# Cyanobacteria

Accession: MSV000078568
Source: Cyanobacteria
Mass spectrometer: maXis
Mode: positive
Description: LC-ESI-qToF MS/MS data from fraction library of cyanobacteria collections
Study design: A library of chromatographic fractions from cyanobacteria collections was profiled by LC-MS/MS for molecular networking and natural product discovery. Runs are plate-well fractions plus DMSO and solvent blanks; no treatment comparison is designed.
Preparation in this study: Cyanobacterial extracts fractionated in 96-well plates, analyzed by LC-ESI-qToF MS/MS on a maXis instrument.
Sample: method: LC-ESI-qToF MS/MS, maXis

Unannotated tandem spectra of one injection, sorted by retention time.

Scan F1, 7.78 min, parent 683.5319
intense (50-100%): 353.265 | moderate (15-50%): 354.269 | faint (0-15%): 182.061, 182.163, 201.170, 231.153, 257.184, 263.149, 288.926, 307.190, 350.258, 355.270, 440.152, 453.862, 515.822, 515.876, 517.405, 522.784

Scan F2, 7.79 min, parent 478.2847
intense (50-100%): 478.292 | faint (0-15%): 135.089, 149.055, 155.096, 163.106, 194.111, 196.129, 203.140, 223.141, 249.166, 261.174, 296.201, 340.938, 342.936, 391.222, 418.265, 419.271, 460.210

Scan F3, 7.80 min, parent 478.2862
intense (50-100%): 478.291 | faint (0-15%): 93.056, 210.132, 227.146, 242.014, 298.174, 337.858, 343.217, 350.243, 353.269, 395.157, 407.248, 418.271, 437.234, 438.196, 444.506, 475.797, 476.236

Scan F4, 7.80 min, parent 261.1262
intense (50-100%): 261.129 | faint (0-15%): 124.087, 163.142, 192.067, 192.936, 219.092, 220.940, 237.824, 258.281, 259.085, 259.280

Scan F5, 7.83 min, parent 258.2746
intense (50-100%): 258.277 | faint (0-15%): 97.102, 112.120, 130.118, 145.099, 160.990, 165.133, 173.133, 177.166, 186.046, 187.058, 191.998, 197.148, 219.133, 237.953, 239.149, 256.262, 256.307

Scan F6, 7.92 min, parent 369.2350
intense (50-100%): 350.255 | moderate (15-50%): 350.758 | faint (0-15%): 112.025, 129.069, 131.001, 194.122, 205.034, 231.135, 233.069, 252.874, 295.191, 299.181, 300.191, 302.156, 313.202, 351.254, 359.259, 367.216

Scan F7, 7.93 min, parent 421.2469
intense (50-100%): 353.267 | moderate (15-50%): 354.270 | faint (0-15%): 149.019, 211.161, 220.955, 221.228, 225.072, 300.178, 311.669, 329.204, 350.264, 351.254, 353.311, 355.269, 375.250, 380.720, 419.168, 419.257

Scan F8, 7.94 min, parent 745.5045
intense (50-100%): 295.191, 313.204, 415.235 | moderate (15-50%): 296.194, 331.218, 353.273, 413.263, 416.239, 699.512, 700.508 | faint (0-15%): 177.032, 200.956, 355.219, 369.232, 417.237, 421.249, 607.460, 723.285

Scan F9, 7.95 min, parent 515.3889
intense (50-100%): 350.256, 350.757 | moderate (15-50%): 351.259, 387.239, 515.396 | faint (0-15%): 112.027, 131.002, 185.119, 223.048, 231.140, 295.194, 313.201, 314.277, 331.091, 352.238, 353.267, 371.268, 389.288

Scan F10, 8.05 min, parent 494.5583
intense (50-100%): 494.564 | moderate (15-50%): 288.922 | faint (0-15%): 127.140, 217.117, 226.943, 283.930, 288.138, 300.926, 319.194, 394.144, 395.156, 424.177, 439.509, 441.184, 491.210, 491.365, 491.978, 492.311

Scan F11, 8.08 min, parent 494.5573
intense (50-100%): 494.563 | faint (0-15%): 184.886, 195.091, 220.932, 242.281, 273.793, 286.845, 288.926, 328.866, 413.266, 492.136

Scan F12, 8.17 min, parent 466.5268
intense (50-100%): 466.534 | faint (0-15%): 169.093, 226.945, 231.871, 243.149, 265.963, 274.967, 283.277, 312.252, 320.144, 321.167, 399.951, 415.970, 435.243, 463.222, 463.275, 463.777, 464.292

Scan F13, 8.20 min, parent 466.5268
intense (50-100%): 466.532 | faint (0-15%): 161.064, 181.053, 191.100, 217.097, 229.902, 268.302, 285.294, 307.069, 315.185, 355.069, 385.312, 398.166, 427.328, 440.825, 463.268, 463.777, 464.302

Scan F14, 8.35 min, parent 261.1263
intense (50-100%): 261.129 | moderate (15-50%): 259.080 | faint (0-15%): 129.991, 132.114, 189.998, 191.877, 205.099, 219.086, 258.105, 259.121, 259.154, 259.279, 259.315

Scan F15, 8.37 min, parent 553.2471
intense (50-100%): 553.253 | moderate (15-50%): 551.354 | faint (0-15%): 156.074, 159.079, 163.116, 175.069, 226.948, 235.137, 243.947, 288.922, 311.257, 348.904, 352.213, 377.162, 421.194, 428.876, 486.142, 489.078

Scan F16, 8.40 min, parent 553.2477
intense (50-100%): 553.255 | faint (0-15%): 119.083, 223.132, 263.223, 265.158, 280.896, 348.814, 353.877, 373.084, 382.912, 416.855, 418.871, 419.182, 461.770, 473.577, 483.154, 551.353, 551.623

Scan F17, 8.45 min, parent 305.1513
intense (50-100%): 133.063, 233.078, 237.926, 259.174, 303.099 | moderate (15-50%): 174.141, 212.853, 218.200, 238.940, 259.081, 262.856, 285.109, 301.368, 303.129, 303.187

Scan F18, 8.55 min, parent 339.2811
intense (50-100%): 339.285 | faint (0-15%): 133.974, 184.887, 184.919, 191.090, 211.123, 255.210, 257.249, 257.916, 261.773, 301.165, 337.094, 337.132, 337.163, 337.221

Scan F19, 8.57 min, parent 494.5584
intense (50-100%): 494.564 | faint (0-15%): 141.166, 149.133, 163.078, 167.070, 210.904, 226.951, 271.316, 288.918, 400.203, 414.336, 437.228, 463.276, 463.783, 491.306, 492.543, 492.778, 492.809

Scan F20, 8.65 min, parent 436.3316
intense (50-100%): 266.775, 270.240, 293.852, 308.196, 348.919 | moderate (15-50%): 190.902, 191.139, 214.181, 226.957, 254.891, 271.257, 291.241, 301.137, 301.171, 347.129, 353.877, 370.183, 395.311

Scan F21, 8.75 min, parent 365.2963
intense (50-100%): 365.300 | moderate (15-50%): 158.960, 226.950, 363.160 | faint (0-15%): 92.060, 164.929, 179.183, 196.121, 219.154, 286.313, 299.881, 301.137, 317.812, 318.771, 322.949, 325.110, 345.122, 346.195

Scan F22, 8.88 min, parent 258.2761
intense (50-100%): 258.276 | moderate (15-50%): 97.102, 107.086, 147.118, 189.166, 194.034, 215.925, 217.170, 228.155, 239.149, 256.264 | faint (0-15%): 103.071, 133.063, 133.082, 164.158, 189.092, 241.760, 245.881

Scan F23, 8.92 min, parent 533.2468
intense (50-100%): 533.253 | moderate (15-50%): 500.216, 515.243, 516.243 | faint (0-15%): 226.951, 444.187, 446.749, 460.221, 471.248, 473.219, 485.190, 486.209, 487.246, 501.215, 518.223, 518.263, 531.345, 531.537

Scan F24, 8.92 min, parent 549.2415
intense (50-100%): 549.249 | moderate (15-50%): 476.219 | faint (0-15%): 314.168, 353.188, 415.677, 448.176, 449.221, 453.232, 461.192, 477.218, 477.265, 488.215, 489.229, 494.257, 503.248, 504.250, 521.248, 534.218

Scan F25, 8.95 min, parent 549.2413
intense (50-100%): 549.247 | faint (0-15%): 177.108, 421.232, 437.329, 448.177, 461.196, 467.252, 476.219, 477.265, 478.228, 478.266, 488.219, 503.236, 505.249, 506.259, 521.253, 522.260, 531.232

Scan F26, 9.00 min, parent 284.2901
intense (50-100%): 284.293 | faint (0-15%): 74.065, 102.089, 114.099, 149.135, 157.160, 160.841, 170.044, 170.148, 183.080, 187.982, 191.182, 208.123, 233.203, 235.015, 242.069, 248.839, 262.900

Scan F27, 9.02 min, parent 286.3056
intense (50-100%): 286.309 | moderate (15-50%): 284.294 | faint (0-15%): 112.118, 134.066, 136.116, 141.162, 141.959, 144.097, 158.962, 220.934, 229.073, 231.183, 252.116, 253.100, 257.265, 268.298, 284.165, 284.241

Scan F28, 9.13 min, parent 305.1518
intense (50-100%): 305.156 | moderate (15-50%): 303.106 | faint (0-15%): 152.968, 167.113, 181.881, 184.083, 217.195, 218.864, 288.130, 303.184

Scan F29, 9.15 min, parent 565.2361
intense (50-100%): 565.244 | faint (0-15%): 158.963, 226.947, 362.927, 420.224, 452.217, 476.246, 478.235, 491.233, 492.214, 493.258, 503.240, 504.238, 505.215, 507.250, 521.251, 522.261, 537.247

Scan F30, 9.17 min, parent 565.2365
intense (50-100%): 565.243 | faint (0-15%): 226.949, 294.939, 362.928, 430.910, 452.220, 453.222, 461.229, 477.254, 485.277, 492.208, 493.207, 493.257, 506.242, 521.251, 522.255, 537.248, 563.342

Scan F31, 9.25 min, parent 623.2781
intense (50-100%): 623.287 | moderate (15-50%): 545.254, 564.273, 605.273 | faint (0-15%): 398.312, 422.235, 476.215, 487.214, 500.210, 503.241, 504.259, 535.275, 546.252, 547.260, 565.273, 573.245, 620.403, 621.244

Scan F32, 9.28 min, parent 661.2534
intense (50-100%): 535.269, 661.259 | moderate (15-50%): 536.270, 557.245 | faint (0-15%): 388.847, 450.915, 498.212, 503.240, 524.827, 525.234, 537.272, 558.250, 585.234, 586.263, 602.245, 603.256, 617.272, 658.352

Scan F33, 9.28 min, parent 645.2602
intense (50-100%): 645.266 | faint (0-15%): 356.912, 429.238, 467.230, 483.207, 555.273, 569.256, 570.238, 582.269, 585.239, 586.250, 587.249, 613.239, 627.245, 641.276, 642.290, 643.293, 643.362

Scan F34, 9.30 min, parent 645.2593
intense (50-100%): 645.267 | faint (0-15%): 430.902, 484.217, 527.196, 539.199, 541.206, 569.249, 585.240, 586.247, 587.261, 596.232, 605.267, 613.241, 627.253, 628.261, 641.291, 642.288, 643.291

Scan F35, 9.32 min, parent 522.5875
intense (50-100%): 59.022, 95.087, 218.124, 226.949, 269.091, 270.314, 271.077, 320.871, 357.346, 367.882, 385.168, 385.235, 388.859, 416.982, 423.936, 485.296, 485.792, 519.822

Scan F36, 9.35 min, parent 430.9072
intense (50-100%): 226.951 | moderate (15-50%): 362.922, 415.247, 429.172, 429.317 | faint (0-15%): 90.979, 158.962, 218.148, 260.075, 275.166, 287.183, 305.122, 342.959, 383.244, 397.229, 397.717, 410.239, 428.241

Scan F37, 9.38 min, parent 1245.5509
intense (50-100%): 623.286, 624.289 | moderate (15-50%): 226.955, 605.273, 606.275, 645.258 | faint (0-15%): 174.023, 443.689, 471.397, 612.944, 621.806, 632.748, 637.961, 791.799, 874.814, 977.132, 1148.347, 1182.784

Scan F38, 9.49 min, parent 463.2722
intense (50-100%): 463.277 | moderate (15-50%): 165.090, 199.092, 242.278, 254.142, 256.875, 275.165, 366.809, 399.843, 423.948, 461.282, 461.407

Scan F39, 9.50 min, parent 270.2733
intense (50-100%): 44.981, 111.039, 125.983, 137.020, 139.081, 145.976, 149.951, 158.962, 191.993, 205.045, 218.197, 219.045, 226.138, 226.948, 244.136, 267.272, 268.301

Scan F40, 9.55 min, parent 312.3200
intense (50-100%): 312.324 | faint (0-15%): 131.005, 158.954, 187.058, 213.827, 216.115, 229.070, 243.948, 247.091, 253.191, 255.140, 255.862, 270.052, 272.248, 303.969, 310.128

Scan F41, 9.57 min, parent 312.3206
intense (50-100%): 312.324 | faint (0-15%): 149.056, 165.123, 229.920, 237.104, 247.107, 264.877, 270.268, 272.872, 274.245, 296.177, 301.673, 309.172, 310.177, 310.204, 310.302

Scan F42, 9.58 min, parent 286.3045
intense (50-100%): 284.295 | moderate (15-50%): 140.984, 144.102, 181.034, 208.170, 212.854, 240.228, 242.860, 243.916, 244.980, 245.878, 247.169, 266.860, 268.306

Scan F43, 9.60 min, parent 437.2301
intense (50-100%): 437.234 | faint (0-15%): 133.084, 134.085, 167.027, 184.891, 200.125, 234.900, 252.885, 253.889, 262.901, 301.164, 323.058, 351.822, 355.205, 356.233, 358.822, 434.775, 435.244

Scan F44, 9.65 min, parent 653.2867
intense (50-100%): 653.291 | moderate (15-50%): 479.245, 551.262, 565.277, 566.286, 567.289, 593.282 | faint (0-15%): 226.947, 433.227, 491.201, 507.274, 537.251, 552.268, 553.269, 561.245, 562.251, 568.300, 621.272

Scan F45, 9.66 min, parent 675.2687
intense (50-100%): 675.276 | moderate (15-50%): 565.279, 584.239, 587.263, 588.269 | faint (0-15%): 226.953, 404.914, 501.253, 513.189, 529.251, 569.217, 573.250, 583.240, 585.234, 589.267, 589.321, 600.229, 672.407

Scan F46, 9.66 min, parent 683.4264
intense (50-100%): 683.432 | faint (0-15%): 252.874, 258.076, 305.157, 305.202, 309.974, 327.930, 357.056, 419.250, 427.356, 456.844, 513.285, 563.178, 609.415, 620.432, 626.814, 680.394, 681.277

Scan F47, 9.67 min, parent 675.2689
intense (50-100%): 675.276 | moderate (15-50%): 565.276, 587.260, 588.266 | faint (0-15%): 501.227, 529.255, 556.230, 566.276, 567.283, 573.243, 574.256, 583.222, 584.238, 585.240, 586.263, 589.264, 615.246, 643.251

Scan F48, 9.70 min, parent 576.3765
intense (50-100%): 576.384 | faint (0-15%): 197.968, 221.160, 245.230, 298.673, 306.895, 407.211, 442.872, 473.327, 498.904, 538.059, 541.360, 562.584, 566.893, 573.850, 573.897, 574.272, 574.416

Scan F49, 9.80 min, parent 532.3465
intense (50-100%): 226.948, 529.310, 530.372 | moderate (15-50%): 123.078, 158.963, 166.088, 198.223, 291.231, 298.157, 362.941, 395.219, 455.320, 463.278, 463.779, 513.538, 521.358, 521.925, 530.535

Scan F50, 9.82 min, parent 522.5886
intense (50-100%): 177.053, 257.121, 320.865, 388.851, 479.809, 520.338, 520.577 | moderate (15-50%): 149.129, 270.340, 271.316, 333.202, 378.192, 384.149, 385.175, 410.859, 458.002, 519.382, 520.521

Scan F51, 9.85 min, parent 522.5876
intense (50-100%): 388.850, 520.586 | moderate (15-50%): 165.011, 184.886, 226.952, 270.314, 303.228, 317.945, 320.856, 376.758, 385.895, 430.908, 455.264, 455.317, 460.968, 485.802, 519.311, 519.564

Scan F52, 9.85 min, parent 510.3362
intense (50-100%): 508.578 | moderate (15-50%): 507.327, 507.804 | faint (0-15%): 151.097, 158.975, 188.100, 226.955, 252.072, 270.321, 283.271, 284.290, 308.896, 397.274, 441.767, 444.852, 495.820, 500.359, 507.862

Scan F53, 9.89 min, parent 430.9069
intense (50-100%): 226.949 | moderate (15-50%): 429.314 | faint (0-15%): 133.081, 158.961, 162.098, 184.892, 227.950, 228.954, 231.104, 294.942, 320.863, 325.206, 333.310, 362.928, 363.208, 427.290, 428.224, 428.731

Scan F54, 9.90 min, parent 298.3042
intense (50-100%): 298.308 | faint (0-15%): 83.876, 158.149, 184.887, 185.206, 252.879, 253.168, 257.238, 258.277, 284.168, 296.337

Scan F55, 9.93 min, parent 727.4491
intense (50-100%): 727.459 | faint (0-15%): 90.971, 226.958, 252.876, 294.941, 318.866, 352.160, 457.894, 525.859, 534.263, 628.902, 635.729, 657.357, 680.756, 683.855, 689.879, 707.578, 723.427

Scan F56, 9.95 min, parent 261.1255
intense (50-100%): 261.129 | faint (0-15%): 139.984, 160.010, 175.130, 221.145, 259.079, 259.118, 259.152, 259.219, 259.273

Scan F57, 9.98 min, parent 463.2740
intense (50-100%): 122.095, 137.132, 157.098, 171.058, 226.954, 261.135, 270.311, 286.923, 325.053, 329.915, 335.065, 338.107, 393.059, 403.286, 435.235, 452.291, 461.219, 461.269

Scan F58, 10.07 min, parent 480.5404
intense (50-100%): 133.083, 140.066, 197.974, 211.115, 224.064, 260.910, 280.117, 309.904, 311.177, 337.200, 342.193, 400.195, 407.212, 420.725, 439.080, 441.283, 449.328, 459.771

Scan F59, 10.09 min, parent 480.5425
intense (50-100%): 228.264, 247.198, 265.959, 276.945, 292.235, 302.161, 311.044, 392.776, 413.262, 434.651, 441.303, 442.307, 448.254, 477.279, 477.768, 478.274, 478.564 | moderate (15-50%): 145.023

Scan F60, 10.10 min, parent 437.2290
intense (50-100%): 437.235 | moderate (15-50%): 184.890, 305.158 | faint (0-15%): 283.787, 300.996, 301.172, 320.865, 351.095, 362.849, 421.029, 435.191, 435.306

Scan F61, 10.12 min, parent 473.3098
intense (50-100%): 473.316 | moderate (15-50%): 265.961, 305.126, 361.192, 417.254, 418.254 | faint (0-15%): 147.120, 249.067, 250.075, 306.130, 306.901, 362.194, 419.246, 459.275, 466.531, 471.201, 471.251, 471.332

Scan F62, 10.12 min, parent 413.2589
intense (50-100%): 413.264 | moderate (15-50%): 301.138, 410.469, 411.469 | faint (0-15%): 179.100, 193.117, 218.077, 222.196, 245.064, 274.030, 329.113, 347.188, 374.874, 396.368, 411.202, 411.367

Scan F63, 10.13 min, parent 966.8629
intense (50-100%): 494.563 | moderate (15-50%): 495.299, 495.568 | faint (0-15%): 158.967, 226.951, 252.884, 305.136, 423.125, 490.902, 493.546, 493.949, 494.662, 496.302, 496.573, 497.352, 584.898, 826.851, 966.875

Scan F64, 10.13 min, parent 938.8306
intense (50-100%): 466.532 | moderate (15-50%): 226.950, 336.923, 467.534, 468.537, 938.842 | faint (0-15%): 270.972, 289.928, 362.918, 363.937, 400.902, 467.476, 469.313, 470.347, 495.570, 596.746, 634.866, 666.875

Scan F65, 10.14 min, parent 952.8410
intense (50-100%): 480.548 | moderate (15-50%): 226.949, 481.553 | faint (0-15%): 197.976, 236.929, 320.861, 340.956, 404.906, 447.903, 480.410, 483.364, 492.884, 495.299, 498.894, 522.607, 524.834, 949.589, 952.854

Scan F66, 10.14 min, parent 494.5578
intense (50-100%): 226.953 | moderate (15-50%): 184.884, 242.281, 243.287, 362.921, 461.271, 471.773, 492.295, 492.546 | faint (0-15%): 117.098, 140.151, 292.919, 292.966, 294.867, 462.250, 474.321, 491.293, 492.403

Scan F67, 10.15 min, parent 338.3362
intense (50-100%): 109.100, 142.123, 198.181, 282.274, 303.298, 321.314 | moderate (15-50%): 137.130, 149.139, 153.125, 156.139, 167.182, 171.024, 191.176, 251.134, 254.243, 264.265, 303.147, 322.318

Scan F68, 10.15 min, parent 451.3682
intense (50-100%): 451.373 | faint (0-15%): 158.967, 215.125, 245.111, 265.211, 312.889, 336.831, 385.180, 393.217, 413.265, 414.262, 448.498, 448.780, 449.181, 449.219

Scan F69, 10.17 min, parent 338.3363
intense (50-100%): 321.313 | moderate (15-50%): 109.099, 121.097, 135.116, 156.135, 163.153, 184.167, 198.193, 226.216, 240.230, 296.298, 303.305, 322.322 | faint (0-15%): 167.145, 170.154, 181.171, 212.199, 282.277

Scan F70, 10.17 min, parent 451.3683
intense (50-100%): 451.375 | faint (0-15%): 173.082, 267.146, 337.863, 367.124, 381.303, 413.256, 419.250, 448.756, 449.199

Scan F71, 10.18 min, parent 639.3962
intense (50-100%): 639.405 | faint (0-15%): 136.111, 158.959, 186.115, 226.950, 227.954, 231.078, 258.826, 265.964, 275.232, 283.261, 365.132, 486.802, 500.898, 569.319, 570.315, 615.412, 637.372

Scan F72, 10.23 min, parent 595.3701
intense (50-100%): 226.950, 362.926, 525.284, 593.392 | moderate (15-50%): 170.086, 184.884, 243.114, 294.928, 320.853, 326.968, 409.964, 461.877, 492.548, 511.167, 559.307, 592.382, 593.105, 593.862

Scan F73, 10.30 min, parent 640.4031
intense (50-100%): 640.410 | moderate (15-50%): 144.908, 169.080, 185.068, 228.949, 232.098, 257.092, 269.000, 283.267, 285.065, 333.940, 348.190, 366.131, 535.360, 540.739, 554.300, 575.454, 638.307

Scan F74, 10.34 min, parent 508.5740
intense (50-100%): 508.581 | faint (0-15%): 158.966, 171.063, 226.948, 241.269, 252.884, 256.297, 304.973, 306.892, 374.885, 404.742, 417.250, 437.238, 439.149, 441.256, 475.285, 505.312, 506.583
